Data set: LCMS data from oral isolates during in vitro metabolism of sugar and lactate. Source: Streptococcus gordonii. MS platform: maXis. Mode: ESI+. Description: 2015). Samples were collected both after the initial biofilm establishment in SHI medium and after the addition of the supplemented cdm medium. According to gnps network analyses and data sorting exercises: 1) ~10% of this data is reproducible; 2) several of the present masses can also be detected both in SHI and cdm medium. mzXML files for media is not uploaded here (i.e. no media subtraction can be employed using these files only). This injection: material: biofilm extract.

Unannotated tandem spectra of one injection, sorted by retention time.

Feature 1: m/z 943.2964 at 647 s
m/z|Intensität
227.9605|8
322.2707|100
322.3238|12
323.2730|51
325.2101|11
327.2250|17
330.9107|10
342.9972|9
408.9167|11
489.8724|9
644.0056|20
644.0910|9
660.3961|9
868.7665|10

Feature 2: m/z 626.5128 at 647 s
m/z|Intensität
322.2695|100
323.2711|61
325.2138|32
327.2307|67
328.2294|38
329.2433|64
329.2986|15
330.2496|15
541.0139|19
561.0219|13
569.1579|13
622.0187|15
623.0269|50
624.0350|27

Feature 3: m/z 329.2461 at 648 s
m/z|Intensität
107.9640|7
185.1374|8
188.9151|7
228.0507|7
246.9211|6
248.8985|10
263.9067|9
270.3111|6
282.2825|7
286.3111|35
287.3129|8
326.9604|6
327.2290|73
329.2444|100

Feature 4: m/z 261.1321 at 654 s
m/z|Intensität
125.9573|5
165.8380|6
185.1346|5
202.9532|5
203.1428|11
205.0054|5
205.0453|7
222.1832|5
237.0764|6
237.1132|6
243.9156|6
250.9372|5
259.2781|12
261.1306|100

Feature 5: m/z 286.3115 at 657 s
m/z|Intensität
105.0659|6
109.1023|7
111.0777|6
119.0849|6
137.0093|6
159.1134|7
175.9551|6
227.1740|7
244.1272|7
267.1400|7
269.2251|11
275.0996|6
284.3271|16
286.3095|100

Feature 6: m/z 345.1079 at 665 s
m/z|Intensität
57.0695|6
156.1366|31
174.9324|6
184.0694|5
203.1774|5
233.1553|6
262.9153|5
286.3161|5
288.9455|4
297.1217|5
297.9147|5
307.2511|6
327.1801|5
345.1043|100

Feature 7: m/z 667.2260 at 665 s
m/z|Intensität
156.1383|19
345.1070|100
346.1099|23
347.1040|23

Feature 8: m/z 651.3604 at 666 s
m/z|Intensität
156.1394|25
157.1364|13
209.9361|11
326.2197|11
345.1035|100
346.1092|25
361.0803|11
368.9127|11
414.7490|11
452.1642|10
568.8557|12
593.4136|12
632.6369|12
649.2080|10

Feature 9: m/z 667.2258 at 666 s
m/z|Intensität
100.0746|4
156.1388|11
157.1383|8
345.1069|100
346.1090|13
347.1043|12
625.0861|4

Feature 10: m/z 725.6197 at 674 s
m/z|Intensität
135.0040|7
146.9825|7
288.9251|6
374.1258|7
374.3010|100
375.3062|25
375.7096|8
376.3010|9
442.2947|6
504.1858|6
522.5514|6
666.4915|13
707.3129|7
712.1589|7

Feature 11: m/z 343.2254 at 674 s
m/z|Intensität
140.9178|17
156.0953|13
213.2363|14
223.9519|13
273.1838|14
283.8865|16
285.1722|14
303.1970|15
326.1801|12
327.2053|15
341.1716|13
341.2065|14
341.2819|13
343.2208|100

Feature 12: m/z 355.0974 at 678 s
m/z|Intensität
107.0932|13
155.0453|12
156.1375|100
157.1488|12
173.1391|14
184.0748|12
218.9498|11
237.1961|13
264.2755|11
303.1819|11
315.2882|11
325.1349|15
336.2982|27
355.0987|27

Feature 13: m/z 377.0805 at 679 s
m/z|Intensität
125.0855|5
135.0109|6
136.9301|5
154.0778|6
172.1141|5
186.9263|5
207.0251|5
209.1351|5
226.9521|5
251.1865|5
374.2940|20
375.1427|5
375.3034|11
377.0793|100

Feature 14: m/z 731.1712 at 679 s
m/z|Intensität
111.1146|14
184.0734|15
308.2915|18
374.3039|44
377.0786|100
378.0843|36
379.0709|23
417.2794|23
421.3304|19
455.2459|16
589.5532|40
590.5577|17
591.5740|18
729.5566|17

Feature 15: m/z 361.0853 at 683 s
m/z|Intensität
116.0542|46
156.8870|8
172.1148|100
173.1189|18
174.1104|9
202.9533|7
209.1294|10
220.8948|8
226.9461|11
246.0152|10
254.2427|7
261.1594|8
281.0000|6
305.0190|8

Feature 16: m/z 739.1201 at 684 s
m/z|Intensität
116.0531|18
117.0521|10
172.1145|100
173.1172|18
174.1126|6
272.9549|6
401.0214|68
402.0286|7
403.0201|25
404.0291|10
405.0219|8
419.0377|12
651.8881|6
739.1163|81

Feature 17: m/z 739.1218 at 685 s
m/z|Intensität
116.0519|29
118.0469|6
172.1142|100
173.1184|19
174.1081|7
401.0223|63
402.0209|17
403.0245|17
403.0903|5
404.0225|5
419.0347|8
422.0316|4
739.1166|75

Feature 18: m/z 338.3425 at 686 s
m/z|Intensität
116.0523|24
171.8009|7
172.1151|100
173.1182|15
174.1054|6
208.1434|4
294.1583|5

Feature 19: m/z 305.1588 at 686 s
m/z|Intensität
143.8769|10
145.0946|10
203.0867|11
221.9787|14
235.9075|12
252.1590|7
257.1068|11
267.2150|12
276.8917|10
279.9602|10
288.2287|8
303.1797|13
303.2248|11
305.1586|100

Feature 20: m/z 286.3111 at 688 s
m/z|Intensität
109.0996|15
121.0980|8
133.0995|8
159.0733|8
160.9236|8
161.1433|9
175.1114|9
201.1654|9
203.1490|8
214.1731|10
217.1542|10
231.1691|10
266.1749|10
286.3105|100

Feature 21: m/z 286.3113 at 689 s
m/z|Intensität
109.0940|8
121.0980|8
127.1440|9
135.1197|10
149.1014|8
165.1674|8
173.1349|10
189.0028|8
198.0136|10
201.1626|9
247.1028|8
268.2955|9
284.2992|8
286.3104|100

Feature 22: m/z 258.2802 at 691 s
m/z|Intensität
147.1201|58
151.0494|67
159.1361|45
173.9624|51
182.1090|74
211.0796|62
214.9807|65
216.9402|80
256.2621|65
258.2827|100

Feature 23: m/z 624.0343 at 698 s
m/z|Intensität
331.9531|5
393.9705|5
415.9721|4
455.9832|8
475.9968|5
477.9940|7
540.0080|11
558.0126|4
622.0298|100

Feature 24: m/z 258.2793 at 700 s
m/z|Intensität
98.9717|25
107.0849|35
115.9609|27
149.0479|20
156.8916|32
192.0023|24
204.9315|27
217.0838|27
224.1635|20
234.9212|22
240.2588|36
241.9461|22
256.2682|20
258.2780|100

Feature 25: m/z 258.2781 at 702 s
m/z|Intensität
122.0723|41
134.9601|47
150.1286|40
156.8970|32
161.9223|33
197.1324|38
207.0480|34
213.0794|24
219.1737|38
232.0898|42
258.2770|100

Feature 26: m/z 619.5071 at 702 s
m/z|Intensität
245.9381|27
246.9217|27
274.9287|23
290.9335|25
331.9550|48
351.9584|41
393.9713|67
413.9741|29
455.9912|27
475.9920|35
477.9872|53
540.0046|100
558.0164|60
619.5020|58

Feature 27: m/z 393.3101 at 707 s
m/z|Intensität
112.0363|8
119.0893|9
184.0865|11
192.0824|8
226.2119|9
227.2205|20
282.2815|11
317.9832|8
343.2153|9
373.7411|9
374.2491|12
391.1530|9
391.3033|14
393.3076|100

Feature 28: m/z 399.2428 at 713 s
m/z|Intensität
139.1422|7
140.1464|7
184.0695|8
221.0932|6
312.2988|6
321.2097|21
330.1967|7
337.2726|7
339.2169|15
340.2114|7
357.2259|13
381.2339|14
381.4370|6
399.2397|100

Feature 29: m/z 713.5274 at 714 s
m/z|Intensität
339.2210|5
381.2301|21
382.2342|6
399.2412|100
400.2453|23
401.2437|5
417.2517|28
418.2558|6

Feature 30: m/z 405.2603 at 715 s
m/z|Intensität
95.0825|6
139.1092|6
172.1152|18
184.0667|7
186.1054|6
200.9453|6
249.0901|9
303.2004|7
327.7166|6
333.2339|6
337.2698|100
337.7834|7
338.2771|28
403.2900|7

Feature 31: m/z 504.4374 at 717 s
m/z|Intensität
202.1545|20
240.2320|19
328.3187|24
336.2556|23
340.7727|32
347.2926|93
347.7937|92
348.7899|20
350.3040|34
356.7985|20
366.2696|48
384.2746|40
385.2843|31
504.4374|100

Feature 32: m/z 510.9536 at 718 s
m/z|Intensität
311.2915|11
328.3260|18
336.2572|12
347.2934|25
347.7964|20
348.2972|10
348.3890|9
354.2683|10
356.2970|17
356.7968|14
366.2660|25
367.2755|9
384.2776|26
510.9502|100

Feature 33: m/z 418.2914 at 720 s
m/z|Intensität
135.0063|10
149.0235|7
157.1039|7
194.1094|8
350.1293|6
350.3018|100
351.3050|40
369.3523|8
370.2440|9
388.2651|6
393.3325|6
399.3191|8
416.2651|8
416.2773|6

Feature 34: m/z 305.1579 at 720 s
m/z|Intensität
105.0353|11
107.0849|13
109.0940|11
133.1052|15
161.1382|12
217.9085|10
226.0446|13
230.8756|14
259.2396|13
264.0491|13
273.8895|12
283.0923|12
299.8689|14
305.1573|100

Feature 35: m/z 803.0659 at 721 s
m/z|Intensität
116.0529|27
172.1145|75
173.1163|6
174.1100|6
350.3020|5
432.9955|100
433.9965|22
434.9913|60
435.9925|10
436.9863|6
471.1042|23
472.1086|4
473.1042|15

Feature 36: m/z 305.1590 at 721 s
m/z|Intensität
120.9249|10
139.0223|13
177.1583|10
214.0099|11
215.1877|12
263.1087|12
263.9394|9
265.0913|15
270.2195|10
273.2146|13
303.1968|12
303.2296|11
303.2627|13
305.1572|100

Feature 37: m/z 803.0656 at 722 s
m/z|Intensität
116.0527|30
172.1150|75
173.1177|7
174.1085|4
432.9947|100
433.9999|28
434.9925|64
435.9945|11
436.9927|5
471.1037|32
472.1090|6
473.1004|17
474.1069|5

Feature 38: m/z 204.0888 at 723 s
m/z|Intensität
115.9610|15
118.0773|14
128.1399|14
128.9525|17
130.0700|15
135.1105|17
148.0216|13
148.1116|13
161.1156|13
163.1353|13
174.1306|14
184.1316|14
189.1425|14
204.0864|100

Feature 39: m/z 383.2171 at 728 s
m/z|Intensität
116.0511|15
117.0543|9
123.0837|9
172.1148|97
173.1145|22
219.2120|9
226.1763|8
236.0359|10
243.0587|9
326.3562|8
341.0209|11
381.1919|10
381.2696|9
383.2144|100

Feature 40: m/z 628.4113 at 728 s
m/z|Intensität
218.9174|10
243.7853|9
270.9824|11
274.8357|11
310.3076|10
388.7987|8
434.3282|9
477.5122|9
481.2727|10
549.7891|11
560.9138|10
626.0266|17
626.1752|13
628.4071|100

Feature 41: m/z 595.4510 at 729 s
m/z|Intensität
107.0849|16
144.0846|17
188.0982|17
236.0540|13
277.2130|15
309.2185|100
310.2209|45
311.2280|23
311.7432|13
312.3408|13
327.2325|12
424.1480|14
593.5687|12
595.4476|12

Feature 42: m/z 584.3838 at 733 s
m/z|Intensität
198.1090|13
263.2382|13
282.2809|66
283.2801|31
285.8787|14
300.2908|20
301.2926|13
459.9166|13
564.5230|38
565.5367|14
581.9076|20
582.5108|17
582.5493|15
584.3819|100

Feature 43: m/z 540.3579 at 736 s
m/z|Intensität
155.0974|9
156.1401|9
173.0816|9
200.9567|8
228.2223|11
256.2588|12
319.2871|8
371.9274|10
456.1938|9
505.9887|10
514.0654|9
537.5813|15
538.5842|11
540.3543|100

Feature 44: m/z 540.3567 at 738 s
m/z|Intensität
135.0018|23
200.9483|11
228.2329|11
257.0048|11
270.9793|12
311.2914|13
336.9219|10
395.2218|11
511.8928|12
529.3616|12
536.6902|12
537.5796|12
538.3652|17
540.3566|100

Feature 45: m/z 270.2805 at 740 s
m/z|Intensität
121.1024|10
135.0076|11
149.1306|19
159.1161|14
172.1221|14
187.1470|12
203.1492|10
215.1735|12
227.2283|11
229.1975|11
230.2050|12
241.2287|9
247.9202|11
270.2795|100

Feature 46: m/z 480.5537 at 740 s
m/z|Intensität
98.0967|12
116.0532|24
140.9581|11
167.9027|11
172.1138|19
258.2714|11
287.0443|10
415.2521|11
439.1301|100
440.1324|14
441.1292|20
442.1296|15
460.3308|10
480.5508|61

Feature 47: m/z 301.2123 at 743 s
m/z|Intensität
128.1109|11
145.0971|12
192.1377|10
202.8912|12
240.1418|11
252.8790|15
258.2523|21
258.2801|14
259.2492|19
259.2547|17
260.2792|11
282.2661|12
283.2668|14
301.2113|100

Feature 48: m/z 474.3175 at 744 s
m/z|Intensität
135.0023|13
200.9652|11
256.1728|10
263.2286|10
270.9761|10
281.8984|10
351.1955|17
401.0873|10
406.3738|12
442.2281|11
472.1180|16
472.3394|11
472.4108|10
474.3157|100

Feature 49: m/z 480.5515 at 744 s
m/z|Intensität
109.1004|18
116.0515|15
137.1306|12
140.1394|28
172.1101|15
251.1804|14
295.0193|15
313.2492|14
357.3011|17
437.2243|15
439.1324|88
440.1398|31
441.1318|58
480.5518|100

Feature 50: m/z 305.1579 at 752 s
m/z|Intensität
161.0903|6
226.1823|5
237.1901|6
289.2399|5
302.9857|3
305.1569|100

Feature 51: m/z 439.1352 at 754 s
m/z|Intensität
172.1154|100
173.1175|9
174.1058|13
184.0668|11
310.3116|31
311.3220|10
367.3206|11
399.1936|50
400.1430|8
400.1902|31
402.7469|9
436.4047|15
437.2359|9
437.3301|12

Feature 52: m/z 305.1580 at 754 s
m/z|Intensität
132.0809|5
168.0858|5
169.8994|4
215.1675|3
220.0173|3
233.2253|5
239.1589|6
263.1413|5
281.1837|5
289.1757|5
303.1382|5
303.2269|5
305.1561|100

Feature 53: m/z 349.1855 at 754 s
m/z|Intensität
117.0716|10
167.9948|15
168.9875|10
174.1279|10
226.0028|11
264.2758|11
274.9149|10
295.2141|12
305.2312|10
306.0454|12
306.2439|11
311.2292|10
329.2498|18
349.1838|100

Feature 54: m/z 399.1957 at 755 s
m/z|Intensität
116.0519|25
172.1153|100
173.1181|12
174.1105|5
399.1951|11

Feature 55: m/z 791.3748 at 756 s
m/z|Intensität
116.0528|17
172.1138|27
184.0733|50
195.0006|11
279.1649|10
286.9733|10
415.1666|100
416.1699|53
417.0911|9
417.1641|20
743.4702|10
787.6592|9
788.6213|16
789.6299|10

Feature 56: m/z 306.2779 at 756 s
m/z|Intensität
140.9580|4
184.8776|3
205.0255|3
205.0882|2
208.0774|2
244.0246|3
249.1311|2
271.1201|3
276.0280|2
285.0312|3
306.2757|100

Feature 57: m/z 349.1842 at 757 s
m/z|Intensität
109.0109|10
200.8945|9
213.9780|8
252.9940|8
264.2594|8
306.2738|75
308.9244|7
309.2118|7
311.2263|13
325.2175|9
329.2533|9
345.3160|7
347.2900|11
349.1818|100

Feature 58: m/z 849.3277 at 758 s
m/z|Intensität
116.0537|13
128.1425|12
156.1374|20
172.1153|34
352.1062|9
354.1027|8
455.1268|100
456.1277|30
457.1263|68
458.1268|15
459.1265|8
471.1038|9
847.3268|7
849.3292|9

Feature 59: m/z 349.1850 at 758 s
m/z|Intensität
218.2498|9
237.0769|9
264.2759|11
268.8803|9
274.2293|13
303.0138|11
306.2727|35
307.2690|13
309.2113|9
311.2358|26
336.1946|12
345.2240|10
347.2869|10
349.1819|100

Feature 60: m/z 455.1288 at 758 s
m/z|Intensität
116.0537|12
171.8742|13
172.1158|20
196.1085|12
211.0509|12
244.0654|12
352.1003|30
397.1433|14
415.1873|100
416.1922|30
452.5147|15
453.4337|13
453.5256|22
455.1263|43

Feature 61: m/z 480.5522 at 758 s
m/z|Intensität
116.0544|15
201.1742|14
225.1481|18
415.1900|80
415.4673|14
416.1906|19
439.1351|55
440.1361|15
441.1252|30
448.1745|13
478.3484|16
478.4271|14
478.5398|14
480.5492|100

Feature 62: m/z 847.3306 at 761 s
m/z|Intensität
116.0514|7
128.1434|10
156.1372|26
172.1156|24
184.0701|10
352.1049|16
354.1021|8
395.1588|6
455.1268|100
456.1316|23
457.1239|51
458.1289|13
471.1079|9
847.3235|15

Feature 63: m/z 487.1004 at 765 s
m/z|Intensität
111.1135|9
156.1382|100
157.1415|11
207.1771|11
212.0494|11
226.9485|11
285.1523|11
350.3121|10
425.1613|13
446.3391|13
447.1641|13
485.3790|12
485.4955|11
487.0969|20

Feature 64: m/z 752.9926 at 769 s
m/z|Intensität
137.1305|14
164.0055|23
217.1071|14
243.9408|14
244.9770|16
510.9745|14
570.5184|14
586.8387|15
591.5782|18
614.5770|15
616.9030|14
659.7628|14
748.9557|14
752.9850|100

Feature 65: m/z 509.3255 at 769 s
m/z|Intensität
172.1145|30
217.0956|26
256.2619|27
267.9899|26
288.9219|31
294.2198|27
334.2776|29
339.8974|27
370.3439|27
381.2892|30
469.3476|27
507.3333|40
507.4427|38
509.3217|100

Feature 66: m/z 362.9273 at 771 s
m/z|Intensität
90.9750|50
158.9597|42
168.0059|39
169.9825|28
199.0064|43
207.0311|40
215.9478|37
226.9513|100
273.2512|43
307.0913|37
329.3222|47
343.1194|34
348.1699|36
361.3113|42

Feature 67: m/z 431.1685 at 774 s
m/z|Intensität
116.0545|10
172.1166|28
173.1182|4
226.9526|7
227.0779|88
228.0827|12
229.0723|6
245.0887|12
431.1669|100

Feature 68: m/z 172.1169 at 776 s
m/z|Intensität
116.0561|72
170.1208|27
172.1150|100

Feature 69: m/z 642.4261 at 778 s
m/z|Intensität
117.0969|2
150.1307|2
200.2041|5
200.2265|2
232.9124|2
437.9794|2
505.1721|2
548.4210|2
559.4095|3
575.9153|2
581.3969|2
595.5909|3
640.4122|3
642.4329|100

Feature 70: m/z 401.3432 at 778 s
m/z|Intensität
116.9763|12
117.9599|13
131.0874|12
135.0868|12
147.1182|13
184.0712|27
184.0909|12
200.1223|12
209.1266|12
237.1627|11
303.2740|11
371.2572|11
393.9857|12
401.3466|100

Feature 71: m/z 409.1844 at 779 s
m/z|Intensität
116.0534|42
170.1041|7
172.1164|100
173.1189|9
184.0769|18
199.1691|8
204.0888|45
264.2675|10
321.2718|7
336.3379|10
349.2596|7
369.2841|9
370.2852|12
371.2648|9

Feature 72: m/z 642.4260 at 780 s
m/z|Intensität
200.2010|43
200.9475|16
247.0528|16
286.9699|18
371.1562|19
427.2607|16
437.7986|20
471.1033|38
473.1021|21
508.9026|17
576.4377|17
622.7049|16
640.8997|24
642.4205|100

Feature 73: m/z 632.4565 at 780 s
m/z|Intensität
149.1305|13
150.1261|65
220.0822|13
256.2629|83
257.2664|22
295.0855|15
362.9281|20
430.9118|12
598.3998|59
598.9043|100
599.4088|41
599.9052|18
600.7716|19
632.4514|86

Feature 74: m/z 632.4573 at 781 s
m/z|Intensität
150.1263|23
173.0737|17
226.9510|25
256.2634|73
257.2623|21
260.1057|12
264.2657|13
430.9153|16
595.4178|12
598.3939|100
598.9013|48
599.3983|29
630.5951|23
632.4527|82

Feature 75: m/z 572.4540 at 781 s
m/z|Intensität
109.1003|11
209.1497|11
236.0513|12
239.1958|13
249.0715|12
256.2613|100
257.2628|24
287.1419|11
304.9149|12
331.2635|13
348.2877|29
366.3050|20
405.2510|11
570.5374|11

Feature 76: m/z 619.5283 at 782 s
m/z|Intensität
173.0816|7
246.9214|9
321.2353|10
329.2364|8
393.9668|11
413.9775|8
455.9839|11
475.9957|13
477.9852|16
540.0023|23
541.0063|9
617.2986|10
617.5042|13
619.5244|100

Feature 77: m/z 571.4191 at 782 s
m/z|Intensität
109.0255|10
174.1095|10
177.1240|11
185.1186|10
208.1004|10
251.1677|10
256.2608|79
257.2666|18
363.2771|10
374.3223|10
503.3328|11
535.5657|11
569.1453|10
571.4147|100

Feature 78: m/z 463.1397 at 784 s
m/z|Intensität
116.0532|16
139.1347|50
140.1409|27
172.1143|100
174.1142|19
226.0687|19
227.0755|46
236.0586|80
259.0472|66
277.0582|13
329.2407|16
461.2768|17
461.3346|42
463.1367|100

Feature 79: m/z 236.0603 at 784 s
m/z|Intensität
116.0491|44
135.1035|12
172.1129|100
173.1157|18
234.2202|12
236.0607|38

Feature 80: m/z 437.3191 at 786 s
m/z|Intensität
116.0553|13
121.0980|11
123.0418|12
169.9850|12
223.1427|11
243.1861|14
257.1835|12
310.3094|15
329.2751|15
381.3126|12
418.3521|12
433.0229|11
435.3274|15
437.3140|100

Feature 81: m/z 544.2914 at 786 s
m/z|Intensität
150.1246|26
197.0975|17
250.9249|12
293.1837|16
294.1870|12
323.1953|12
325.2320|12
356.1865|14
371.7393|12
372.1694|13
503.3463|12
541.4527|12
542.4803|19
544.2892|100

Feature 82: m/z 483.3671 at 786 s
m/z|Intensität
116.0527|39
181.1569|18
198.1881|21
214.1412|22
318.0579|21
419.3011|18
439.3604|29
480.2999|25
480.3375|36
480.4502|23
480.5532|55
481.4555|35
481.5495|56
483.3661|100

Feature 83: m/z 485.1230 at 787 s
m/z|Intensität
116.0505|9
129.9850|13
150.1261|14
172.1137|18
173.1182|7
186.1304|15
226.9543|7
287.0137|7
316.2568|7
445.2800|7
445.3219|7
483.3633|33
483.4191|7
485.1199|100

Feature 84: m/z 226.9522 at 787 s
m/z|Intensität
109.0982|47
111.1135|28
112.1227|47
138.9685|52
143.9414|51
147.9348|33
149.1306|38
167.1427|42
172.0881|47
184.2060|100
186.9699|34
202.9676|21
212.1334|27
225.1360|28

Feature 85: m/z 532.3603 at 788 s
m/z|Intensität
135.0018|7
150.1238|8
174.1305|6
200.9541|10
226.9513|22
326.9032|6
376.2981|6
396.8972|8
424.8864|6
445.4901|7
494.3099|7
529.1418|6
530.4714|7
532.3566|100

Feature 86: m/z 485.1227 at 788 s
m/z|Intensität
116.0516|35
128.1401|13
172.1210|11
186.1301|13
204.0892|11
229.2246|12
236.0605|11
317.0968|13
409.1789|13
481.5414|14
482.4685|15
483.3608|37
483.4720|11
485.1173|100

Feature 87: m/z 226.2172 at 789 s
m/z|Intensität
100.9556|10
102.9450|10
114.9495|11
115.9674|9
137.9639|8
144.9173|12
149.1306|8
158.9664|11
167.1454|10
182.0822|9
184.2103|10
211.1202|10
224.2007|21
226.2161|100

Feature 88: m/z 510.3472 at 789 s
m/z|Intensität
151.0544|4
158.9705|4
172.1140|6
224.1577|4
270.9662|4
377.8037|4
381.1961|4
471.1048|4
506.4608|4
507.8887|4
508.3373|4
508.4908|7
508.5816|27
510.3455|100

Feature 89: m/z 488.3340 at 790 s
m/z|Intensität
186.1313|3
200.9498|3
213.1754|3
226.9546|2
281.0237|3
283.0255|2
424.3329|3
430.2610|3
431.3518|3
445.2753|3
486.1200|4
486.3411|3
486.4167|3
488.3314|100

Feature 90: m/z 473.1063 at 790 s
m/z|Intensität
106.0495|11
116.0533|76
166.9833|11
172.1142|75
200.9478|24
226.9523|12
270.9770|18
290.0279|10
375.2973|12
470.3814|13
470.4714|15
471.1052|100
471.3830|10
473.1043|78

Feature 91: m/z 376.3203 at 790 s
m/z|Intensität
158.9605|14
158.9780|10
164.1332|10
173.1209|11
189.1397|9
238.9190|10
239.0082|11
244.8618|9
262.9090|12
284.2591|8
334.2148|8
345.2534|9
349.1844|10
376.3183|100
